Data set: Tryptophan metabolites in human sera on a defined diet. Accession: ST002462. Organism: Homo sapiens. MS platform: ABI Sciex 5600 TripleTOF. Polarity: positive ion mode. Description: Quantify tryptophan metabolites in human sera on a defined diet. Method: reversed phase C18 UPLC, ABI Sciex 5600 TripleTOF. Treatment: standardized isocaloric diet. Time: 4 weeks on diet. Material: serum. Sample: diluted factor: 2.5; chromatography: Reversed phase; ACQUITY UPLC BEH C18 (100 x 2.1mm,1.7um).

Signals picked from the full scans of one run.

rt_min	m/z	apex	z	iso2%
7.13	242.200	1.7e2	-	-
7.13	69.998	1.6e2	-	-
7.13	84.003	1.4e2	-	-
7.13	171.162	1.2e2	-	-
7.13	123.056	1.0e2	-	-
7.13	53.847	1.0e2	-	-
7.13	321.166	7.4e1	-	-
7.13	68.998	6.4e1	-	-
7.13	112.085	4.5e1	-	-
7.13	101.948	3.6e1	-	-
7.17	132.091	3.6e2	-	-
7.17	258.124	1.0e2	-	-
7.17	154.981	9.3e1	-	-
7.21	252.183	2.2e2	-	-
7.21	72.942	1.9e2	-	-
7.21	56.014	4.7e1	-	-
7.21	105.042	4.1e1	-	-
7.25	186.974	6.0e2	-	-
7.25	97.973	4.4e2	-	-
7.25	236.965	3.9e2	-	-
7.25	187.079	3.4e2	-	-
7.25	99.977	3.1e2	-	-
7.25	122.974	2.8e2	-	-
7.25	203.073	2.7e2	-	-
7.25	267.150	2.3e2	-	-
7.25	118.131	2.0e2	-	-
7.25	107.958	1.8e2	-	-
7.25	234.006	1.4e2	-	-
7.25	100.941	1.3e2	-	-
7.25	98.992	1.3e2	-	-
7.25	158.097	1.2e2	-	-
7.25	178.141	8.4e1	-	-
7.32	305.193	1.4e2	-	-
7.32	191.125	8.0e1	-	-
7.32	127.088	5.2e1	-	-
7.36	219.159	1.4e2	-	-
7.36	336.169	1.2e2	-	-
7.36	125.071	8.3e1	-	-
7.40	155.121	6.2e2	-	-
7.40	269.166	3.2e2	-	-
7.40	236.190	1.6e2	-	-
7.40	317.229	1.5e2	-	-
7.40	200.112	1.1e2	-	-
7.40	245.099	9.5e1	-	-
7.40	163.126	9.2e1	-	-
7.44	151.089	5.5e2	-	-
7.44	111.090	4.9e2	-	-
7.44	123.091	4.8e2	-	-
7.44	93.077	2.3e2	-	-
7.44	167.087	1.5e2	-	-
7.44	77.044	7.0e1	-	-
7.44	166.103	6.4e1	-	-
7.48	172.010	6.1e1	-	-
7.52	362.143	5.5e2	-	-
7.52	277.133	5.4e2	-	-
7.52	83.055	5.2e2	-	-
7.52	289.089	3.9e2	-	-
7.52	351.262	3.5e2	1	-
7.55	89.946	6.3e2	-	-
7.55	217.127	6.2e2	-	-
7.55	293.170	6.0e2	-	-
7.55	136.074	4.0e2	-	-
7.55	229.166	3.8e2	-	-
7.55	114.981	3.7e2	-	-
7.55	208.965	3.4e2	-	-
7.55	141.971	2.9e2	-	-
7.55	179.124	2.6e2	-	-
7.55	116.988	2.6e2	-	-
7.55	123.067	2.3e2	-	-
7.55	129.080	2.2e2	-	-
7.55	241.170	2.0e2	-	-
7.55	193.103	2.0e2	-	-
7.55	223.117	1.9e2	-	-
7.55	325.202	1.8e2	-	-
7.55	128.080	1.4e2	-	-
7.55	90.514	1.3e2	-	-
7.55	144.115	1.0e2	-	-
7.55	116.079	9.1e1	-	-
7.55	85.034	9.1e1	-	-
7.55	143.047	6.8e1	-	-
7.59	151.125	4.9e2	-	-
7.59	435.305	3.5e2	-	-
7.59	133.113	3.5e2	-	-
7.59	351.194	3.3e2	-	-
7.59	139.088	2.6e2	-	-
7.59	324.190	1.7e2	-	-
7.59	280.185	1.6e2	-	-
7.59	413.320	1.5e2	-	-
7.63	226.165	5.9e2	-	-
7.63	123.127	4.2e2	-	-
7.63	362.264	3.5e2	-	-
7.63	241.277	2.9e2	-	-
7.63	236.193	2.6e2	-	-
7.63	223.155	1.9e2	-	-
7.63	249.138	1.8e2	-	-
7.63	220.203	1.7e2	-	-
7.63	85.071	1.5e2	-	-
7.63	309.166	1.3e2	-	-
7.63	235.193	1.3e2	-	-
7.63	163.090	1.3e2	-	-
7.63	279.187	1.0e2	-	-
7.67	151.089	5.9e2	-	-
7.67	95.093	5.4e2	-	-
7.67	141.104	5.0e2	-	-
7.67	269.165	4.7e2	-	-
7.67	81.076	3.6e2	-	-
7.67	105.079	2.7e2	-	-
7.67	245.141	2.6e2	-	-
7.67	67.059	1.3e2	-	-
7.67	147.128	1.1e2	-	-
7.67	175.129	8.9e1	-	-
7.67	341.196	8.0e1	-	-
7.67	115.085	4.3e1	-	-
7.67	98.068	3.9e1	-	-
7.71	155.121	5.5e2	-	-
7.71	241.132	3.1e2	-	-
7.71	268.180	2.8e2	-	-
7.71	371.143	2.3e2	-	-
7.71	270.310	2.3e2	-	-
7.71	196.153	1.8e2	-	-
7.71	279.151	1.7e2	-	-
7.71	339.276	1.7e2	-	-
7.71	302.176	1.4e2	-	-
7.71	138.067	1.4e2	-	-
7.71	161.110	1.3e2	-	-
7.71	131.980	1.1e2	-	-
7.71	207.159	1.1e2	-	-
7.71	96.052	6.8e1	-	-
7.71	122.090	4.5e1	-	-
7.75	361.259	5.1e2	-	-
7.75	97.974	2.3e2	-	-
7.75	98.991	1.3e2	-	-
7.75	155.096	6.3e1	-	-
7.78	335.162	4.5e2	-	-
7.78	263.152	3.4e2	-	-
7.78	205.107	3.2e2	-	-
7.78	205.080	2.4e2	-	-
7.78	199.116	2.1e2	-	-
7.78	369.392	2.1e2	-	-
7.78	413.308	1.6e2	-	-
7.78	182.980	1.6e2	-	-
7.78	110.018	1.5e2	-	-
7.78	157.981	1.5e2	-	-
7.78	268.130	1.5e2	-	-
7.78	234.115	1.3e2	-	-
7.78	355.149	1.2e2	-	-
7.78	355.108	1.2e2	-	-
7.78	140.000	1.0e2	-	-
7.78	155.016	7.2e1	-	-
7.78	115.950	7.0e1	-	-
7.82	261.155	1.1e2	-	-
7.82	200.092	1.0e2	-	-
7.82	137.074	1.0e2	-	-
7.82	100.083	8.2e1	-	-
7.82	297.203	8.0e1	-	-
7.82	103.965	7.6e1	-	-
7.86	352.351	6.1e2	1	-
7.86	271.183	5.4e2	-	-
7.86	391.326	5.4e2	1	-
7.86	113.972	5.0e2	-	-
7.86	171.118	4.0e2	-	-
7.86	236.964	3.9e2	-	-
7.86	186.974	3.8e2	-	-
7.86	153.105	3.1e2	-	-
7.86	126.975	3.1e2	-	-
7.86	279.124	2.9e2	-	-
7.86	167.124	2.8e2	-	-
7.86	225.135	2.8e2	-	-
7.86	372.143	2.5e2	-	-
7.86	239.151	2.4e2	-	-
7.86	171.164	2.3e2	-	-
7.86	141.001	2.2e2	-	-
7.86	159.978	2.2e2	-	-
7.86	241.128	2.1e2	-	-
7.86	221.139	2.0e2	-	-
7.86	156.980	2.0e2	-	-
7.86	144.078	1.9e2	-	-
7.86	167.933	1.9e2	-	-
7.86	282.307	1.9e2	-	-
7.86	188.088	1.9e2	-	-
7.86	393.341	1.7e2	-	-
7.86	158.016	1.7e2	-	-
7.86	234.007	1.7e2	-	-
7.86	111.089	1.6e2	-	-
7.86	209.101	1.6e2	-	-
7.86	221.176	1.6e2	-	-
7.86	113.044	1.3e2	-	-
7.86	91.513	1.1e2	-	-
7.86	132.077	1.1e2	-	-
7.86	270.305	1.0e2	-	-
7.86	125.976	9.8e1	-	-
7.86	135.957	8.7e1	-	-
7.86	132.015	7.1e1	-	-
7.86	87.951	7.0e1	-	-
7.86	86.066	6.9e1	-	-
7.86	137.976	5.8e1	-	-
7.86	82.019	5.0e1	-	-
7.90	166.102	5.1e2	-	-
7.90	197.136	3.9e2	-	-
7.90	121.111	2.7e2	-	-
7.90	172.150	2.5e2	-	-
7.90	267.151	2.3e2	-	-
7.90	309.203	1.4e2	-	-
7.90	265.171	1.3e2	-	-
7.90	465.495	9.4e1	-	-
7.90	271.292	6.7e1	-	-
7.90	107.958	5.7e1	-	-
7.94	227.149	6.2e2	-	-
7.94	281.167	4.0e2	-	-
7.94	73.949	2.2e2	-	-
7.94	209.137	2.0e2	-	-
7.94	61.011	1.7e2	-	-
7.98	56.015	5.4e1	-	-
8.01	405.290	6.3e2	1	-
8.01	137.108	2.3e2	-	-
8.01	229.165	2.0e2	-	-
8.01	149.073	1.9e2	-	-
8.01	161.028	1.9e2	-	-
8.01	142.980	1.8e2	-	-
8.01	165.106	1.8e2	-	-
8.01	375.241	1.7e2	-	-
8.01	258.912	1.6e2	-	-
8.01	181.102	1.4e2	-	-
8.01	183.121	1.3e2	-	-
8.01	199.111	1.3e2	-	-
8.01	154.100	1.2e2	-	-
8.01	400.337	1.1e2	-	-
8.01	102.962	1.1e2	-	-
8.01	112.084	1.0e2	-	-
8.01	237.173	8.8e1	-	-
8.01	158.095	6.7e1	-	-
8.05	155.120	4.0e2	-	-
8.05	55.011	2.7e2	-	-
8.05	84.003	1.5e2	-	-
8.05	81.059	3.4e1	-	-
8.09	111.974	1.0e2	-	-
8.09	223.119	9.3e1	-	-
8.13	151.089	2.7e2	-	-
8.13	105.079	4.9e1	-	-
8.17	135.129	2.7e2	-	-
8.17	153.141	2.3e2	-	-
8.17	113.116	1.1e2	-	-
8.17	145.968	9.4e1	-	-
8.17	157.100	6.7e1	-	-
8.21	177.107	3.6e2	-	-
8.21	311.181	3.4e2	-	-
8.21	181.140	3.0e2	-	-
8.21	222.171	2.8e2	-	-
8.21	163.128	1.9e2	-	-
8.21	302.228	1.1e2	-	-
8.21	325.197	1.1e2	-	-
8.21	285.201	1.1e2	-	-
8.21	130.097	8.4e1	-	-
8.21	141.068	7.2e1	-	-
8.21	137.999	6.1e1	-	-
8.28	237.134	6.2e2	-	-
8.28	197.137	3.1e2	-	-
8.28	383.335	1.1e2	-	-
8.28	199.116	1.0e2	-	-
8.28	101.950	5.0e1	-	-
8.28	113.070	4.6e1	-	-
8.28	79.005	4.5e1	-	-
8.32	267.149	5.9e2	-	-
8.32	213.131	3.3e2	-	-
8.32	291.150	2.0e2	-	-
8.32	272.063	1.8e2	-	-
8.32	104.017	1.3e2	-	-
8.32	125.997	1.2e2	-	-
8.32	148.109	1.2e2	-	-
8.32	158.131	1.1e2	-	-
8.36	266.200	4.1e2	-	-
8.36	81.075	2.2e2	-	-
8.36	97.072	2.1e2	-	-
8.36	93.078	1.8e2	-	-
8.36	97.962	1.2e2	-	-
8.36	199.152	1.1e2	-	-
8.36	213.055	6.4e1	-	-
8.36	127.087	5.9e1	-	-
8.36	56.015	4.4e1	-	-
8.40	449.324	6.4e2	1	-
8.40	149.145	6.4e2	-	-
8.40	124.975	6.1e2	-	-
8.40	122.107	5.5e2	-	-
8.40	195.931	4.6e2	-	-
8.40	413.312	3.8e2	-	-
8.40	191.126	3.3e2	-	-
8.40	209.138	3.2e2	-	-
8.40	219.197	2.8e2	-	-
8.40	313.178	2.8e2	-	-
8.40	213.171	2.6e2	-	-
8.40	198.166	2.3e2	-	-
8.40	256.218	2.2e2	-	-
8.40	261.160	2.1e2	-	-
8.40	307.150	2.0e2	-	-
8.40	203.073	2.0e2	-	-
8.40	117.969	2.0e2	-	-
8.40	128.980	1.9e2	-	-
8.40	221.176	1.9e2	-	-
8.40	444.367	1.8e2	-	-
8.40	186.169	1.8e2	-	-
8.40	371.359	1.6e2	-	-
8.40	118.132	1.5e2	-	-
8.40	167.932	1.4e2	-	-
8.40	145.063	1.3e2	-	-
8.40	207.121	1.3e2	-	-
8.40	183.156	1.3e2	-	-
8.40	94.072	1.3e2	-	-
8.40	225.281	1.1e2	-	-
8.40	178.141	1.1e2	-	-
8.40	158.168	1.0e2	-	-
8.40	99.052	1.0e2	-	-
8.40	195.140	9.8e1	-	-
8.40	253.207	9.6e1	-	-
8.40	179.088	9.4e1	-	-
8.40	244.216	8.6e1	-	-
8.40	205.180	8.6e1	-	-
8.40	155.018	7.5e1	-	-
8.40	96.052	7.4e1	-	-
8.40	170.135	6.6e1	-	-
8.40	104.078	6.1e1	-	-
8.40	86.103	5.7e1	-	-
8.40	147.095	5.5e1	-	-
8.44	271.181	4.0e2	-	-
8.44	194.135	3.9e2	-	-
8.44	366.285	3.7e2	-	-
8.44	255.149	2.3e2	-	-
8.44	353.354	1.5e2	-	-
8.44	323.181	1.1e2	-	-
8.44	110.969	9.7e1	-	-
8.44	353.216	9.3e1	-	-
8.44	102.021	8.6e1	-	-
8.44	85.001	6.4e1	-	-
8.44	68.998	4.8e1	-	-
8.44	72.085	4.8e1	-	-
8.51	251.153	4.6e2	-	-
8.51	97.973	2.8e2	-	-
8.51	169.103	1.1e2	-	-
8.55	125.070	2.6e2	-	-
8.59	269.203	3.8e2	-	-
8.66	215.080	6.1e2	-	-
8.66	143.119	5.8e2	-	-
8.66	193.141	5.2e2	-	-
8.66	79.059	1.3e2	-	-
8.66	237.174	6.8e1	-	-
8.70	195.157	4.8e2	-	-
8.74	155.121	5.6e2	-	-
8.74	255.148	2.0e2	-	-
8.78	121.112	4.6e2	-	-
8.78	282.199	2.7e2	-	-
8.78	207.158	2.0e2	-	-
8.78	157.138	1.9e2	-	-
8.78	178.139	1.8e2	-	-
8.78	301.176	1.6e2	-	-
8.78	223.119	1.5e2	-	-
8.78	93.077	1.5e2	-	-
8.78	423.216	1.3e2	-	-
8.78	110.970	1.1e2	-	-
8.78	113.044	8.9e1	-	-
8.78	157.099	8.2e1	-	-
8.78	113.117	7.4e1	-	-
8.78	144.079	6.7e1	-	-
8.82	305.101	6.0e2	-	-
8.82	376.159	5.9e2	-	-
8.82	107.094	5.4e2	-	-
8.82	135.092	5.0e2	-	-
8.82	143.067	3.5e2	-	-
8.82	83.091	3.0e2	-	-
8.82	371.142	1.2e2	-	-
8.82	253.207	8.3e1	-	-
8.82	74.065	6.6e1	-	-
8.82	83.054	5.9e1	-	-
8.86	229.062	3.7e2	-	-
8.86	97.974	3.5e2	-	-
8.86	293.168	3.4e2	-	-
8.86	210.171	2.1e2	-	-
8.86	299.177	1.5e2	-	-
8.86	128.980	1.3e2	-	-
8.86	265.166	1.2e2	-	-
8.86	125.997	1.2e2	-	-
8.86	201.099	1.2e2	-	-
8.86	171.012	1.1e2	-	-
8.86	172.009	1.0e2	-	-
8.86	199.116	9.7e1	-	-
8.86	199.150	9.1e1	-	-
8.86	207.120	7.4e1	-	-
8.86	120.093	7.3e1	-	-
8.86	86.067	6.5e1	-	-
8.86	130.098	6.3e1	-	-
8.86	346.298	5.7e1	-	-
8.86	255.259	5.2e1	-	-
8.89	179.124	3.9e2	-	-
8.89	237.134	3.0e2	-	-
8.89	151.126	2.5e2	-	-
8.89	169.138	1.6e2	-	-
8.89	133.113	1.6e2	-	-
8.89	161.027	1.4e2	-	-
8.89	213.132	1.2e2	-	-
8.89	383.338	1.2e2	-	-
8.89	98.992	9.7e1	-	-
8.89	175.129	6.9e1	-	-
